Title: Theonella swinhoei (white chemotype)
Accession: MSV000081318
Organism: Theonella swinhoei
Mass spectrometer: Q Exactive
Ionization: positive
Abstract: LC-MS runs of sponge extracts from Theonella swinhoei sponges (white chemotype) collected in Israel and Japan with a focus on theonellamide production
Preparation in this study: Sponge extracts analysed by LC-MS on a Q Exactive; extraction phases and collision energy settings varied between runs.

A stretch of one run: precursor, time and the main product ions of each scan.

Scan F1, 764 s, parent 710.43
1) 367.2118 100
2) 277.1800 34
3) 323.1880 28
4) 368.2147 24
5) 241.1427 15
6) 295.1927 15
7) 239.1279 12
8) 259.1694 11
9) 177.1125 11
10) 305.1772 9

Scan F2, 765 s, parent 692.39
1) 175.0753 100
2) 219.1014 49
3) 367.2107 25
4) 239.1273 25
5) 173.0596 23
6) 177.1121 18
7) 677.3735 17
8) 243.1015 15
9) 307.1539 14
10) 279.1586 13

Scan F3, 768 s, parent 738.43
1) 281.1744 100
2) 219.1379 88
3) 175.0754 61
4) 177.1121 58
5) 723.4155 55
6) 309.1692 49
7) 237.1484 36
8) 219.1028 34
9) 415.2318 30
10) 209.1535 28

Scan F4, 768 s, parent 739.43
1) 281.1745 100
2) 219.1379 93
3) 309.1692 53
4) 177.1122 51
5) 723.4153 48
6) 175.0754 42
7) 237.1483 37
8) 209.1534 30
9) 415.2321 29
10) 191.1429 29

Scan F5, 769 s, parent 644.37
1) 255.1377 100
2) 133.0860 61
3) 209.1325 39
4) 327.1593 33
5) 211.1481 27
6) 301.1434 27
7) 256.1409 21
8) 177.1123 19
9) 173.0596 19
10) 345.1692 18

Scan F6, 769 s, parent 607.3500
1) 133.0860 100
2) 591.3373 64
3) 175.0754 59
4) 281.1745 28
5) 177.1122 25
6) 219.1377 24
7) 219.1020 23
8) 592.3413 21
9) 309.1684 15
10) 241.1432 13

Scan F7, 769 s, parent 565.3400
1) 133.0860 100
2) 547.3109 59
3) 177.1122 34
4) 281.1743 22
5) 548.3149 21
6) 219.1378 17
7) 175.0754 14
8) 393.1896 13
9) 241.1433 11
10) 197.1171 11

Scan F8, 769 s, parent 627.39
1) 133.0861 100
2) 173.0598 28
3) 241.1431 27
4) 255.1381 27
5) 177.1125 27
6) 239.1269 23
7) 197.1167 18
8) 167.0705 15
9) 373.1829 12
10) 209.1333 12

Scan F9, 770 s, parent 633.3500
1) 133.0860 100
2) 175.0754 39
3) 219.1376 26
4) 281.1743 26
5) 177.1122 25
6) 219.1018 22
7) 239.1270 18
8) 243.1016 14
9) 191.1431 13
10) 241.1433 13

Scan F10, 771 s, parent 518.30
1) 175.0754 100
2) 133.0860 70
3) 113.0601 66
4) 299.0614 30
5) 503.2846 30
6) 219.1016 30
7) 177.1124 17
8) 173.0597 15
9) 167.0702 15
10) 176.0789 13

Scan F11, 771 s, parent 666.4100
1) 367.2112 100
2) 323.1862 40
3) 277.1797 37
4) 368.2147 26
5) 295.1915 19
6) 259.1691 14
7) 177.1123 13
8) 359.0279 12
9) 241.1426 12
10) 249.1849 9

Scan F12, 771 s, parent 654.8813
1) 113.0601 100
2) 133.0860 84
3) 219.1379 19
4) 177.1124 17
5) 281.1752 16
6) 105.0338 13
7) 197.1170 9
8) 179.1062 8
9) 134.0893 8
10) 114.0635 8

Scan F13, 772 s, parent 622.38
1) 367.2112 100
2) 323.1853 53
3) 277.1796 43
4) 133.0860 25
5) 368.2146 24
6) 295.1906 22
7) 259.1693 13
8) 324.1883 12
9) 305.1749 9
10) 177.1124 9

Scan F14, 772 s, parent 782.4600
1) 281.1744 100
2) 219.1379 87
3) 309.1690 50
4) 177.1121 48
5) 175.0752 46
6) 241.1429 33
7) 209.1533 33
8) 237.1481 32
9) 767.4411 30
10) 415.2315 28

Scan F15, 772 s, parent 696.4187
1) 113.0600 100
2) 133.0860 92
3) 219.1380 24
4) 281.1745 24
5) 177.1122 16
6) 191.1431 11
7) 241.1432 10
8) 179.1067 10
9) 197.1171 10
10) 209.1526 9

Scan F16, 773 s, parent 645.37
1) 255.1378 100
2) 209.1326 53
3) 327.1590 30
4) 256.1411 22
5) 199.0753 18
6) 237.1276 18
7) 211.1483 18
8) 301.1432 13
9) 265.1218 11
10) 173.0597 10

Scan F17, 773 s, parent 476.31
1) 113.0601 100
2) 133.0860 95
3) 105.0340 63
4) 175.0754 42
5) 243.1014 28
6) 177.1122 22
7) 165.0728 19
8) 166.0804 17
9) 167.0702 14
10) 215.1071 12

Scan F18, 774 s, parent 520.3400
1) 133.0860 100
2) 113.0600 90
3) 175.0754 75
4) 299.0613 49
5) 165.0728 28
6) 503.2844 26
7) 219.1013 25
8) 177.1124 24
9) 167.0555 14
10) 185.0959 14

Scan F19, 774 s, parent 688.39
1) 255.1378 100
2) 209.1325 39
3) 327.1589 34
4) 301.1433 26
5) 211.1481 25
6) 237.1273 21
7) 345.1691 20
8) 256.1412 19
9) 199.0752 16
10) 173.0597 15

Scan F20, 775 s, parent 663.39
1) 113.0600 100
2) 133.0860 63
3) 105.0339 21
4) 177.1124 11
5) 173.0598 9
6) 239.1274 8
7) 114.0633 6
8) 167.0703 6
9) 175.0754 5
10) 153.0910 5

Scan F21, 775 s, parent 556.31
1) 133.0859 100
2) 255.1377 37
3) 177.1125 23
4) 165.0728 23
5) 301.1430 15
6) 167.0703 14
7) 211.1483 13
8) 173.0594 13
9) 169.1010 13
10) 171.1381 11

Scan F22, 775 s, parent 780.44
1) 175.0754 100
2) 367.2113 82
3) 243.1013 70
4) 239.1274 69
5) 241.1429 67
6) 219.1014 60
7) 225.1116 52
8) 177.1120 40
9) 197.1170 38
10) 277.1797 34

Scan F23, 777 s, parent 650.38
1) 175.0754 100
2) 367.2113 57
3) 635.3635 50
4) 219.1018 44
5) 277.1796 38
6) 241.1431 34
7) 239.1275 31
8) 177.1123 29
9) 281.1742 29
10) 219.1372 26

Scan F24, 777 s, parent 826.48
1) 281.1744 100
2) 219.1377 93
3) 241.1430 84
4) 175.0754 78
5) 367.2118 74
6) 177.1121 63
7) 395.2063 60
8) 225.1116 59
9) 239.1273 54
10) 219.1024 52

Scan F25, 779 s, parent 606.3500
1) 175.0754 100
2) 133.0860 92
3) 591.3375 49
4) 219.1017 38
5) 177.1123 26
6) 241.1432 22
7) 239.1275 21
8) 197.1171 20
9) 281.1743 18
10) 219.1370 17

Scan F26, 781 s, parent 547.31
1) 133.0860 100
2) 177.1122 32
3) 175.0755 31
4) 243.1013 25
5) 219.1016 19
6) 166.0807 18
7) 114.0638 13
8) 167.0704 13
9) 171.1169 12
10) 215.1067 12

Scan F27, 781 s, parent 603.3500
1) 133.0860 100
2) 367.2112 65
3) 173.0598 54
4) 277.1797 42
5) 217.0857 34
6) 177.1120 27
7) 323.1852 22
8) 243.1017 19
9) 259.1695 17
10) 295.1909 14

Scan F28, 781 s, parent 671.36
1) 113.0600 100
2) 133.0860 66
3) 105.0339 22
4) 255.1378 17
5) 173.0597 16
6) 209.1326 15
7) 227.2003 14
8) 177.1122 12
9) 241.1429 11
10) 239.1279 10

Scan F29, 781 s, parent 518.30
1) 175.0753 100
2) 113.0600 85
3) 133.0860 70
4) 299.0613 50
5) 219.1016 32
6) 167.0703 20
7) 503.2848 20
8) 173.0597 17
9) 177.1122 17
10) 176.0788 13

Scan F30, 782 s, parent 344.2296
1) 98.9846 100
2) 89.0603 15
3) 174.9922 15
4) 133.0861 6
5) 116.9951 3
6) 176.9892 3
7) 105.0339 2
8) 114.0917 2
9) 113.0601 2
10) 168.1146 1

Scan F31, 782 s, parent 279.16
1) 179.0001 100
2) 149.0233 79
3) 160.9895 52
4) 176.9848 21
5) 118.9428 16
6) 136.9532 15
7) 158.9739 13
8) 150.0266 8
9) 180.0025 7
10) 113.0600 5

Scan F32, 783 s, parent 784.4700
1) 241.1430 100
2) 219.1380 95
3) 281.1744 92
4) 175.0754 81
5) 177.1124 72
6) 197.1174 59
7) 239.1276 56
8) 219.1022 50
9) 179.1064 48
10) 225.1116 47

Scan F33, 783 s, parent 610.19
1) 133.0860 100
2) 177.1123 24
3) 591.3376 24
4) 197.1169 21
5) 241.1427 21
6) 355.0696 18
7) 243.1016 16
8) 285.0095 16
9) 281.1744 15
10) 219.1382 14

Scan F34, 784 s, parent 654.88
1) 113.0600 100
2) 133.0860 61
3) 177.1122 13
4) 105.0339 12
5) 241.1430 10
6) 197.1169 10
7) 179.1064 8
8) 219.1381 8
9) 114.0633 7
10) 281.1736 6

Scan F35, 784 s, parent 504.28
1) 113.0600 100
2) 133.0860 67
3) 105.0339 17
4) 167.0702 14
5) 106.0522 13
6) 177.1125 10
7) 175.0753 9
8) 114.0631 8
9) 173.0593 6
10) 197.1174 5

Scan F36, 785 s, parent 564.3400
1) 133.0860 100
2) 175.0754 70
3) 547.3112 33
4) 177.1124 31
5) 219.1017 23
6) 197.1170 20
7) 241.1436 16
8) 165.0728 13
9) 239.1271 12
10) 281.1746 12

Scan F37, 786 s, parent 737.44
1) 367.2115 100
2) 175.0755 55
3) 277.1798 49
4) 239.1275 39
5) 219.1016 30
6) 368.2147 26
7) 241.1427 22
8) 323.1862 22
9) 259.1692 19
10) 225.1117 16

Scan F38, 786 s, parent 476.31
1) 113.0601 100
2) 133.0861 83
3) 175.0755 46
4) 105.0340 35
5) 167.0702 20
6) 177.1123 17
7) 106.0523 11
8) 219.1015 11
9) 165.0729 10
10) 197.1174 8

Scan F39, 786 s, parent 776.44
1) 255.1377 100
2) 209.1325 55
3) 327.1589 35
4) 237.1273 24
5) 199.0751 22
6) 211.1483 17
7) 265.1219 16
8) 256.1415 16
9) 301.1431 12
10) 173.0596 12

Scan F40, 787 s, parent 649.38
1) 175.0753 100
2) 367.2113 55
3) 219.1015 47
4) 239.1275 38
5) 277.1798 29
6) 173.0597 23
7) 323.1859 18
8) 177.1123 15
9) 368.2148 13
10) 259.1695 13

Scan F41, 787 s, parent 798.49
1) 367.2118 100
2) 277.1801 38
3) 323.1883 25
4) 368.2148 24
5) 241.1425 15
6) 295.1910 13
7) 259.1692 12
8) 239.1272 11
9) 177.1124 10
10) 413.1958 9

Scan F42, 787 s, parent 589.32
1) 133.0860 100
2) 175.0751 29
3) 177.1123 24
4) 243.1015 20
5) 395.2043 19
6) 219.1012 13
7) 277.1802 11
8) 166.0806 10
9) 393.1887 10
10) 239.1271 10

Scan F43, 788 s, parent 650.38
1) 175.0754 100
2) 219.1018 50
3) 367.2114 47
4) 239.1275 43
5) 241.1431 38
6) 635.3650 33
7) 197.1173 31
8) 177.1123 27
9) 277.1794 23
10) 173.0597 20

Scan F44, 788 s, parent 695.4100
1) 367.2114 100
2) 175.0754 68
3) 241.1432 63
4) 277.1797 61
5) 239.1274 50
6) 197.1172 40
7) 219.1019 38
8) 177.1123 34
9) 219.1374 30
10) 368.2143 30

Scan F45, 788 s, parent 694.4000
1) 175.0754 100
2) 367.2112 77
3) 239.1276 53
4) 241.1430 53
5) 277.1797 48
6) 219.1018 44
7) 197.1170 37
8) 177.1124 31
9) 281.1742 27
10) 219.1371 27

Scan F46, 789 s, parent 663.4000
1) 113.0600 100
2) 133.0860 63
3) 105.0339 21
4) 177.1124 11
5) 243.1013 7
6) 114.0633 7
7) 239.1276 6
8) 173.0597 6
9) 153.0909 5
10) 187.1119 5

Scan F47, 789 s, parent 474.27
1) 113.0600 100
2) 133.0860 61
3) 175.0753 59
4) 105.0339 25
5) 167.0702 24
6) 106.0523 16
7) 219.1015 15
8) 177.1124 14
9) 173.0598 12
10) 217.0857 10

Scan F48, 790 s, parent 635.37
1) 133.0860 100
2) 225.1118 28
3) 177.1122 24
4) 175.0755 23
5) 241.1421 18
6) 219.1012 16
7) 239.1268 15
8) 197.1171 15
9) 173.0598 14
10) 395.2068 12

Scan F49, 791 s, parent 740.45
1) 241.1433 100
2) 175.0755 80
3) 197.1172 71
4) 239.1275 68
5) 177.1122 53
6) 219.1377 53
7) 281.1748 51
8) 367.2119 48
9) 368.2145 45
10) 219.1021 44

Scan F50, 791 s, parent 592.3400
1) 133.0860 100
2) 177.1124 25
3) 285.0096 24
4) 225.1116 20
5) 167.0701 19
6) 197.1168 14
7) 241.1425 14
8) 173.0596 14
9) 175.0754 11
10) 355.0697 11

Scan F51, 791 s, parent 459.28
1) 113.0601 100
2) 133.0860 42
3) 105.0339 17
4) 167.0701 16
5) 175.0754 12
6) 106.0523 9
7) 177.1122 8
8) 114.0633 7
9) 173.0597 4
10) 197.1172 4

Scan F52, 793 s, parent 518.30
1) 113.0601 100
2) 175.0754 82
3) 133.0860 64
4) 299.0614 28
5) 219.1017 23
6) 167.0702 22
7) 177.1124 16
8) 503.2848 15
9) 173.0597 14
10) 217.0859 12

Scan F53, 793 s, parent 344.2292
1) 98.9846 100
2) 89.0603 21
3) 174.9921 14
4) 133.0860 8
5) 176.9891 3
6) 116.9950 2
7) 105.0338 2
8) 113.0600 2
9) 114.0917 1
10) 87.0447 1

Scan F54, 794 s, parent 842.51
1) 367.2115 100
2) 277.1799 35
3) 323.1868 25
4) 368.2146 24
5) 295.1926 14
6) 259.1694 12
7) 241.1426 12
8) 239.1271 9
9) 177.1124 8
10) 278.1826 8

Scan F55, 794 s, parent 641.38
1) 133.0860 100
2) 177.1123 26
3) 167.0704 20
4) 395.2062 20
5) 367.2115 13
6) 393.1876 12
7) 173.0599 12
8) 277.1810 10
9) 343.1528 9
10) 243.1019 9

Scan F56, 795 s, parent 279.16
1) 179.0000 100
2) 149.0233 92
3) 160.9894 43
4) 176.9847 22
5) 118.9428 17
6) 158.9739 14
7) 136.9532 13
8) 150.0266 9
9) 180.0025 6
10) 177.0048 4

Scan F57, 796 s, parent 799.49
1) 367.2113 100
2) 277.1798 37
3) 368.2148 27
4) 323.1873 26
5) 295.1922 15
6) 259.1691 13
7) 241.1422 10
8) 278.1829 7
9) 249.1852 7
10) 324.1900 7

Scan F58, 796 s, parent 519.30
1) 113.0601 100
2) 133.0860 64
3) 175.0754 57
4) 299.0615 35
5) 167.0700 20
6) 219.1015 15
7) 177.1124 15
8) 197.1170 12
9) 300.0621 10
10) 503.2855 10

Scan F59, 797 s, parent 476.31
1) 113.0600 100
2) 133.0860 61
3) 175.0753 31
4) 105.0339 22
5) 167.0702 18
6) 177.1122 12
7) 106.0523 10
8) 219.1014 8
9) 197.1174 7
10) 114.0634 7

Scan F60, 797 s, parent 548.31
1) 133.0860 100
2) 167.0702 28
3) 177.1122 28
4) 114.0634 18
5) 209.1536 13
6) 173.0596 12
7) 225.1115 10
8) 281.1748 9
9) 197.1174 8
10) 395.2050 8
